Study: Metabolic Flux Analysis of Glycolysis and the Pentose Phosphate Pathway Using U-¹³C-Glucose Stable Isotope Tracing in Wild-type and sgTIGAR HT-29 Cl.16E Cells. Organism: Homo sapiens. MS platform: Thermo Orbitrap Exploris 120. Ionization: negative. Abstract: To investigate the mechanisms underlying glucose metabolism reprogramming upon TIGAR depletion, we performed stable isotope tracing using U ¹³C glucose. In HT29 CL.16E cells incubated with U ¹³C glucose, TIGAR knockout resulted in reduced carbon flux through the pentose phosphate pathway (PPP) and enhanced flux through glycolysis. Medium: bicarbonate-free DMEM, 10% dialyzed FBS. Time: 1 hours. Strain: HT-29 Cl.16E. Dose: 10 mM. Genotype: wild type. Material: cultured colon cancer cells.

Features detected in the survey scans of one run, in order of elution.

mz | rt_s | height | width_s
176.8592 | 216 | 2.0e5 | 4
164.8379 | 216 | 8.1e5 | 3
318.0101 | 216 | 3.7e5 | 5
447.1621 | 216 | 2.4e5 | 3
283.0298 | 217 | 1.6e6 | 5
319.0065 | 217 | 1.5e6 | 5
182.9300 | 217 | 1.4e6 | 1
168.9893 | 217 | 1.0e6 | 7
96.9221 | 217 | 9.5e5 | 4
372.1290 | 217 | 8.7e5 | 3
378.1492 | 217 | 6.1e5 | 4
266.8039 | 217 | 4.4e5 | 4
483.1193 | 217 | 3.4e5 | 2
378.1421 | 217 | 3.0e5 | 2
154.9157 | 217 | 1.9e5 | 2
135.8948 | 217 | 1.5e6 | 2
367.1052 | 217 | 1.2e6 | 4
194.9058 | 217 | 1.2e6 | 2
268.8009 | 217 | 6.5e5 | 4
288.0536 | 217 | 5.9e5 | 6
270.7980 | 217 | 5.4e5 | 2
191.0197 | 217 | 5.4e5 | 7
210.8423 | 217 | 5.3e5 | 3
477.0989 | 217 | 4.0e5 | 2
366.1088 | 217 | 3.6e5 | 4
146.8668 | 217 | 3.6e5 | 8
265.0192 | 217 | 3.2e5 | 6
361.0070 | 217 | 2.9e5 | 3
182.8566 | 217 | 2.4e5 | 4
366.0309 | 217 | 1.9e5 | 2
229.1346 | 217 | 6.9e5 | 2
367.0272 | 217 | 5.0e5 | 2
131.8900 | 217 | 4.8e5 | 6
178.8588 | 217 | 3.7e5 | 5
212.8394 | 217 | 2.9e5 | 2
441.1421 | 217 | 2.9e5 | 2
114.9195 | 217 | 2.8e5 | 12
239.0773 | 217 | 2.6e5 | 5
342.0831 | 217 | 2.1e5 | 1
476.1030 | 217 | 2.0e5 | 2
272.7950 | 217 | 1.9e5 | 1
158.8467 | 217 | 1.8e5 | 4
197.8079 | 217 | 1.7e6 | 4
114.0561 | 217 | 1.6e6 | 3
166.8366 | 217 | 1.4e6 | 3
129.0387 | 217 | 1.2e6 | 4
168.8320 | 217 | 1.0e6 | 3
141.0169 | 217 | 1.0e6 | 2
203.0866 | 217 | 9.8e5 | 10
201.0255 | 217 | 9.6e5 | 2
84.9512 | 217 | 8.4e5 | 9
156.9122 | 217 | 7.2e5 | 7
150.8867 | 217 | 4.7e5 | 2
286.7720 | 217 | 4.6e5 | 2
152.8837 | 217 | 4.4e5 | 2
208.8453 | 217 | 4.3e5 | 2
282.7779 | 217 | 3.9e5 | 2
278.9814 | 217 | 3.5e5 | 1
169.8315 | 217 | 3.4e5 | 3
200.8061 | 217 | 3.2e5 | 2
226.8162 | 217 | 3.2e5 | 2
111.0200 | 217 | 2.8e5 | 8
172.8301 | 217 | 2.5e5 | 2
170.8293 | 217 | 2.5e5 | 2
195.9058 | 217 | 2.3e5 | 2
236.7994 | 217 | 2.3e5 | 2
476.6219 | 217 | 2.2e5 | 1
552.5517 | 217 | 2.1e5 | 1
228.8134 | 217 | 1.8e5 | 2
164.0717 | 218 | 8.9e5 | 10
116.9286 | 218 | 7.7e5 | 5
284.7749 | 218 | 6.0e5 | 2
219.8454 | 218 | 5.5e5 | 2
285.0015 | 218 | 5.5e5 | 2
255.8221 | 218 | 4.7e5 | 2
257.8191 | 218 | 3.9e5 | 2
177.8600 | 218 | 3.8e5 | 6
232.9246 | 218 | 3.5e5 | 4
174.8609 | 218 | 3.3e5 | 6
221.8424 | 218 | 3.3e5 | 2
226.0833 | 218 | 3.1e5 | 2
275.0540 | 218 | 3.1e5 | 5
566.5285 | 218 | 2.8e5 | 2
508.5696 | 218 | 2.6e5 | 2
640.4610 | 218 | 2.5e5 | 1
492.5960 | 218 | 2.5e5 | 1
550.5546 | 218 | 2.4e5 | 1
224.8192 | 218 | 2.3e5 | 2
346.9316 | 218 | 2.2e5 | 2
626.4839 | 218 | 2.2e5 | 1
510.5667 | 218 | 2.1e5 | 1
490.5987 | 218 | 2.0e5 | 1
253.2173 | 218 | 2.0e5 | 12
624.4870 | 218 | 1.9e5 | 2
288.7691 | 218 | 1.9e5 | 2
255.2330 | 218 | 8.5e5 | 34
173.0567 | 218 | 5.7e5 | 2
300.7488 | 218 | 5.6e5 | 2
283.2643 | 218 | 4.7e5 | 33
302.7459 | 218 | 3.5e5 | 2
203.0822 | 218 | 2.9e5 | 10
179.8602 | 218 | 2.7e5 | 4
348.9327 | 218 | 2.6e5 | 3
342.9339 | 218 | 2.1e5 | 2
147.0452 | 218 | 1.9e5 | 7
568.5256 | 218 | 1.8e5 | 2
195.8108 | 218 | 1.8e6 | 3
112.9225 | 218 | 1.0e6 | 7
132.9002 | 218 | 9.2e5 | 4
203.0674 | 218 | 5.9e5 | 1
170.8333 | 218 | 5.2e5 | 2
159.0411 | 218 | 4.3e5 | 2
281.2486 | 218 | 3.7e5 | 8
658.4321 | 218 | 2.7e5 | 1
168.8362 | 218 | 2.5e5 | 3
298.7517 | 218 | 2.5e5 | 3
656.4349 | 218 | 2.5e5 | 1
242.7902 | 218 | 2.5e5 | 2
582.5025 | 218 | 2.2e5 | 2
240.7932 | 218 | 2.2e5 | 2
234.8023 | 218 | 2.1e5 | 4
642.4580 | 218 | 1.9e5 | 2
924.2118 | 218 | 1.8e5 | 1
114.0561 | 218 | 1.5e6 | 3
153.8686 | 218 | 1.1e6 | 3
155.8656 | 218 | 7.7e5 | 2
119.9470 | 218 | 6.7e5 | 2
134.0472 | 218 | 5.4e5 | 7
316.7228 | 218 | 4.1e5 | 2
201.8020 | 218 | 3.8e5 | 2
318.7201 | 218 | 3.4e5 | 2
524.5435 | 218 | 2.4e5 | 1
314.7257 | 218 | 2.4e5 | 1
674.4058 | 218 | 2.2e5 | 1
526.5411 | 218 | 2.2e5 | 2
121.9441 | 218 | 2.2e5 | 2
138.8901 | 218 | 2.1e5 | 2
98.9491 | 218 | 2.1e5 | 3
244.7873 | 218 | 1.9e5 | 2
108.9020 | 219 | 1.3e6 | 3
156.9908 | 219 | 9.1e5 | 1
110.8990 | 219 | 7.4e5 | 2
74.0239 | 219 | 6.4e5 | 2
75.0088 | 219 | 5.0e5 | 8
258.7642 | 219 | 2.6e5 | 2
332.6969 | 219 | 2.3e5 | 2
334.6940 | 219 | 2.2e5 | 1
116.0717 | 219 | 7.8e5 | 6
118.0411 | 219 | 6.0e5 | 3
114.9207 | 219 | 4.1e5 | 8
135.9210 | 219 | 3.0e5 | 2
146.9660 | 219 | 2.2e5 | 1
260.7614 | 219 | 2.0e5 | 1
112.9856 | 219 | 1.8e6 | 2
378.1492 | 219 | 1.4e6 | 1
130.0874 | 219 | 1.1e6 | 10
118.0510 | 219 | 1.0e6 | 6
366.1088 | 219 | 6.5e5 | 1
98.0247 | 219 | 5.7e5 | 4
378.1421 | 219 | 5.5e5 | 1
105.0378 | 219 | 5.3e5 | 2
84.0455 | 219 | 4.0e5 | 2
83.0251 | 219 | 3.0e5 | 3
118.9695 | 219 | 2.6e5 | 4
72.9931 | 219 | 2.2e5 | 2
179.0561 | 220 | 1.7e6 | 6
119.0350 | 220 | 7.2e5 | 3
317.1178 | 220 | 4.1e5 | 1
87.0087 | 220 | 3.7e5 | 11
311.0977 | 220 | 3.2e5 | 1
313.1045 | 220 | 3.1e5 | 1
307.0841 | 220 | 1.9e5 | 1
253.0929 | 220 | 1.2e6 | 2
101.0244 | 220 | 7.7e5 | 7
85.0295 | 220 | 7.4e5 | 8
116.9725 | 220 | 6.7e5 | 5
143.0350 | 220 | 2.3e5 | 5
295.1510 | 220 | 2.3e5 | 1
304.8560 | 220 | 2.2e5 | 6
269.0794 | 220 | 2.1e5 | 3
160.0615 | 220 | 1.8e5 | 1
132.9464 | 220 | 1.6e6 | 2
201.0255 | 220 | 1.2e6 | 5
116.0717 | 220 | 8.0e5 | 2
88.0404 | 220 | 5.7e5 | 5
161.0455 | 220 | 4.4e5 | 3
320.9971 | 220 | 2.4e5 | 3
410.9031 | 220 | 2.0e5 | 5
404.8303 | 220 | 2.0e5 | 5
102.0561 | 220 | 1.9e5 | 6
114.0561 | 221 | 1.3e6 | 8
312.9266 | 221 | 2.8e5 | 14
402.8330 | 221 | 2.1e5 | 3
74.0248 | 221 | 9.2e5 | 1
760.7435 | 221 | 2.1e5 | 5
75.0088 | 221 | 3.4e5 | 3
858.7204 | 221 | 2.0e5 | 12
860.7182 | 221 | 1.9e5 | 5
185.0762 | 221 | 1.3e6 | 7
159.9654 | 221 | 2.6e5 | 3
100.0306 | 221 | 2.3e5 | 8
662.7666 | 221 | 2.3e5 | 14
704.8345 | 221 | 1.8e5 | 2
119.0350 | 222 | 6.2e5 | 6
149.0551 | 222 | 3.8e5 | 8
120.0316 | 222 | 2.8e5 | 36
87.0273 | 222 | 2.3e5 | 8
71.0139 | 222 | 1.4e6 | 5
89.0429 | 222 | 1.1e6 | 4
136.0518 | 222 | 2.7e5 | 8
113.0244 | 222 | 1.2e6 | 5
90.0188 | 222 | 3.5e5 | 8
187.0014 | 222 | 2.3e5 | 5
105.0379 | 222 | 1.1e6 | 5
123.0484 | 222 | 9.6e5 | 5
76.0396 | 222 | 2.7e5 | 8
95.0138 | 222 | 1.8e5 | 8
134.9434 | 223 | 1.3e6 | 5
89.0431 | 223 | 8.5e5 | 2
167.0657 | 223 | 6.4e5 | 8
172.0010 | 223 | 2.6e5 | 6
524.8544 | 223 | 1.1e6 | 5
428.8749 | 223 | 1.1e6 | 5
720.8085 | 223 | 8.9e5 | 5
724.8038 | 223 | 3.1e5 | 4
338.9291 | 223 | 2.9e5 | 3
822.7814 | 223 | 2.3e5 | 4
203.0866 | 223 | 9.5e5 | 5
552.8943 | 223 | 4.8e5 | 4
1040.7819 | 223 | 4.2e5 | 4
626.8266 | 223 | 2.9e5 | 4
920.7578 | 223 | 2.3e5 | 4
528.8497 | 223 | 2.0e5 | 5
622.8314 | 224 | 1.3e6 | 5
139.9756 | 224 | 2.3e5 | 4
508.8868 | 224 | 2.2e5 | 3
426.8774 | 224 | 1.7e6 | 5
940.8066 | 224 | 1.5e6 | 4
526.8519 | 224 | 7.4e5 | 5
818.7854 | 224 | 6.1e5 | 5
916.7622 | 224 | 4.3e5 | 5
142.9752 | 224 | 3.2e5 | 11
82.7619 | 224 | 2.2e5 | 2
721.8118 | 224 | 2.0e5 | 4
1014.7388 | 224 | 1.9e5 | 5
230.9234 | 224 | 7.7e5 | 5
454.9175 | 224 | 5.7e5 | 4
71.8755 | 224 | 4.6e5 | 4
332.8959 | 224 | 2.8e5 | 4
943.8083 | 224 | 2.6e5 | 3
1016.7370 | 224 | 2.4e5 | 4
430.8727 | 224 | 1.9e5 | 5
72.0975 | 224 | 1.9e5 | 4
202.0788 | 224 | 1.5e6 | 6
650.8716 | 224 | 8.6e5 | 4
722.8060 | 224 | 7.0e5 | 5
748.8486 | 224 | 6.3e5 | 4
1038.7834 | 224 | 5.4e5 | 4
846.8263 | 224 | 4.5e5 | 4
944.8031 | 224 | 3.5e5 | 4
356.9411 | 225 | 5.4e5 | 4
232.9207 | 225 | 3.0e5 | 6
762.7411 | 225 | 1.9e5 | 12
152.9958 | 225 | 7.5e5 | 1
118.0412 | 226 | 1.5e6 | 2
71.0139 | 226 | 1.1e6 | 2
113.0245 | 226 | 9.7e5 | 3
105.0379 | 226 | 9.3e5 | 3
152.9959 | 226 | 1.2e6 | 1
130.0874 | 227 | 8.5e5 | 1
132.9466 | 227 | 1.4e6 | 1
134.0472 | 227 | 3.8e5 | 7
202.0263 | 227 | 2.1e5 | 23
234.9758 | 227 | 1.9e5 | 5
494.9565 | 228 | 2.3e5 | 5
926.8311 | 228 | 2.1e5 | 4
728.8790 | 228 | 1.2e6 | 5
632.8997 | 228 | 6.7e5 | 10
688.8089 | 228 | 6.6e5 | 10
884.7633 | 228 | 5.9e5 | 5
730.8770 | 228 | 5.4e5 | 6
552.8945 | 228 | 4.6e5 | 4
590.8318 | 228 | 3.8e5 | 10
396.9794 | 228 | 2.8e5 | 8
631.9053 | 228 | 2.5e5 | 6
606.8599 | 228 | 2.1e5 | 12
886.7616 | 228 | 2.0e5 | 5
532.9250 | 229 | 1.6e6 | 11
786.7861 | 229 | 7.2e5 | 5
826.8560 | 229 | 6.4e5 | 5
534.9227 | 229 | 5.2e5 | 10
164.0717 | 229 | 3.7e5 | 6
845.8312 | 229 | 3.3e5 | 3
924.8325 | 229 | 3.1e5 | 4
940.8066 | 229 | 1.0e6 | 3
745.8562 | 229 | 8.5e5 | 3
649.8772 | 229 | 6.9e5 | 3
980.7417 | 229 | 6.4e5 | 5
453.9231 | 229 | 6.3e5 | 3
355.9462 | 229 | 6.1e5 | 3
982.7403 | 229 | 5.5e5 | 4
1040.7816 | 229 | 2.9e5 | 3
490.8571 | 229 | 2.2e5 | 5
943.8082 | 229 | 2.1e5 | 2
843.8330 | 229 | 6.5e5 | 2
310.9344 | 229 | 6.1e5 | 10
82.7619 | 229 | 2.0e5 | 4
352.9588 | 229 | 1.8e5 | 4
686.8109 | 230 | 1.4e6 | 10
882.7650 | 230 | 8.4e5 | 9
588.8340 | 230 | 8.3e5 | 9
338.9690 | 230 | 6.2e5 | 10
506.8882 | 230 | 5.1e5 | 5
604.8654 | 230 | 3.5e5 | 10
355.9195 | 230 | 2.3e5 | 5
729.8823 | 230 | 2.2e5 | 9
533.9284 | 230 | 2.2e5 | 11
784.7880 | 230 | 1.2e6 | 9
748.8488 | 230 | 4.2e5 | 4
245.9844 | 230 | 3.5e5 | 4
201.0710 | 230 | 3.2e5 | 5
299.0025 | 230 | 3.1e5 | 12
866.7909 | 230 | 2.5e5 | 8
788.7845 | 230 | 2.4e5 | 4
86.0069 | 230 | 2.2e5 | 2
630.9019 | 230 | 1.7e6 | 10
148.0074 | 230 | 8.1e5 | 5
130.0873 | 230 | 7.7e5 | 2
408.9113 | 230 | 5.2e5 | 6
112.0517 | 230 | 4.7e5 | 14
435.9513 | 230 | 3.7e5 | 7
312.9325 | 230 | 1.9e5 | 5
114.0561 | 230 | 9.1e5 | 6
436.9458 | 230 | 6.1e5 | 11
785.7914 | 231 | 2.2e5 | 5
101.0608 | 231 | 2.0e5 | 20
337.9744 | 231 | 3.7e5 | 9
964.7678 | 231 | 2.0e5 | 4
250.9728 | 231 | 5.1e5 | 2
112.9225 | 231 | 4.0e5 | 18
670.8372 | 231 | 3.4e5 | 11
642.8809 | 231 | 2.3e5 | 2
446.9268 | 231 | 3.2e5 | 2
544.9041 | 231 | 2.9e5 | 2
201.0255 | 232 | 1.4e6 | 27
132.9466 | 232 | 1.0e6 | 1
78.9590 | 232 | 2.5e5 | 2
516.9510 | 232 | 3.1e5 | 5
113.0244 | 232 | 2.2e5 | 2
868.7893 | 232 | 1.8e5 | 8
211.0823 | 232 | 9.4e5 | 3
418.9740 | 233 | 5.5e5 | 4
88.0404 | 233 | 5.3e5 | 18
130.0874 | 233 | 7.6e5 | 12
614.9281 | 233 | 2.9e5 | 5
320.9970 | 233 | 8.0e5 | 4
159.9654 | 233 | 5.0e5 | 12
768.8140 | 233 | 3.5e5 | 10
572.8601 | 233 | 2.2e5 | 12
672.8352 | 233 | 1.9e5 | 6
223.0200 | 233 | 4.2e5 | 10
118.0510 | 234 | 1.3e6 | 5
113.0244 | 234 | 8.0e5 | 2
92.0345 | 234 | 7.8e5 | 6
114.0561 | 234 | 7.5e5 | 5
259.0226 | 234 | 2.1e5 | 2
181.0718 | 234 | 1.9e5 | 3
221.0307 | 234 | 9.4e5 | 3
161.0455 | 234 | 8.4e5 | 3
85.0295 | 234 | 5.0e5 | 2
399.1508 | 234 | 4.7e5 | 2
71.0139 | 234 | 3.3e5 | 3
311.0984 | 234 | 3.2e5 | 2
305.0231 | 234 | 1.9e5 | 10
217.0030 | 234 | 6.0e5 | 24
83.0251 | 234 | 2.3e5 | 9
118.0412 | 234 | 2.3e5 | 3
119.0170 | 234 | 4.6e5 | 4
347.0750 | 234 | 3.2e5 | 2
235.9737 | 234 | 2.8e5 | 6
134.0472 | 235 | 4.0e5 | 12
654.8633 | 235 | 1.9e5 | 8
203.0231 | 235 | 2.2e5 | 24
112.0517 | 236 | 4.3e5 | 7
85.0043 | 237 | 6.1e5 | 10
168.9893 | 237 | 6.1e5 | 1
272.0541 | 237 | 2.9e5 | 3
242.0435 | 237 | 8.6e5 | 4
132.0303 | 237 | 3.5e5 | 3
173.0568 | 238 | 7.6e5 | 3
116.9725 | 239 | 5.5e5 | 4
154.9474 | 240 | 2.8e5 | 8
172.9579 | 240 | 2.2e5 | 5
116.9725 | 240 | 4.9e5 | 3
143.9915 | 240 | 3.7e5 | 7
162.9399 | 240 | 2.7e5 | 6
116.9725 | 240 | 4.8e5 | 1
119.9470 | 240 | 2.7e5 | 4
116.9286 | 241 | 4.3e5 | 4
172.9579 | 241 | 1.8e5 | 2
